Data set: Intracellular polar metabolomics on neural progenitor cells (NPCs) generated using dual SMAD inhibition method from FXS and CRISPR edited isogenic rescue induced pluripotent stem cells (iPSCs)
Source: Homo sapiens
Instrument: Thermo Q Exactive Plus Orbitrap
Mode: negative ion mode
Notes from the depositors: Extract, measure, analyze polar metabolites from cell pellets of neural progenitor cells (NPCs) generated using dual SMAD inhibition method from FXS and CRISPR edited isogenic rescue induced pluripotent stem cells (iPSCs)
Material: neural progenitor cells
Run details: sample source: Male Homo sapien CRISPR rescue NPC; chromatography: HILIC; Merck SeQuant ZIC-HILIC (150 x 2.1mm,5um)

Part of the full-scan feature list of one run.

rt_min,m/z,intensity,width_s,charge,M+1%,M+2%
9.64,156.056,1.2e5,11,-,-,-
9.64,230.991,1.2e5,14,-,-,-
9.64,94.003,1.1e5,10,-,-,-
9.64,165.077,9.4e4,10,-,-,-
9.64,162.077,8.3e4,6,-,-,-
9.64,134.071,8.2e4,10,-,-,-
9.64,246.099,8.2e4,4,-,-,-
9.64,185.046,7.2e4,6,-,-,-
9.64,308.969,6.9e4,9,-,-,-
9.64,170.045,6.9e4,11,-,-,-
9.64,290.982,6.8e4,7,-,-,-
9.64,178.883,6.8e4,26,-,-,-
9.67,96.965,2.6e5,14,-,-,-
9.67,196.975,2.4e5,9,-,-,-
9.67,317.058,1.2e5,11,-,-,-
9.67,94.976,7.7e4,6,-,-,-
9.67,97.180,7.0e4,17,-,-,-
9.67,336.876,6.9e4,23,-,-,-
9.69,460.053,2.9e5,14,1,15,14
9.69,133.020,1.9e5,14,-,-,-
9.69,132.963,1.8e5,14,-,-,-
9.69,196.950,1.3e5,23,-,-,-
9.69,136.948,1.3e5,43,-,-,-
9.69,136.961,9.3e4,16,-,-,-
9.69,150.041,7.3e4,16,-,-,-
9.69,219.014,7.0e4,16,-,-,-
9.69,225.061,6.6e4,10,-,-,-
9.71,93.033,5.4e5,16,-,-,-
9.71,168.990,4.7e5,19,-,-,-
9.71,96.976,4.2e5,10,-,-,-
9.71,512.823,2.8e5,19,1,7,-
9.71,196.894,2.5e5,44,-,-,-
9.71,254.937,2.5e5,26,1,3,-
9.71,133.024,1.3e5,10,-,-,-
9.71,390.900,9.2e4,19,-,-,-
9.71,96.937,9.1e4,24,-,-,-
9.71,277.033,7.7e4,8,-,-,-
9.71,127.003,7.7e4,27,-,-,-
9.71,266.968,7.6e4,7,-,-,-
9.71,534.805,6.7e4,22,-,-,-
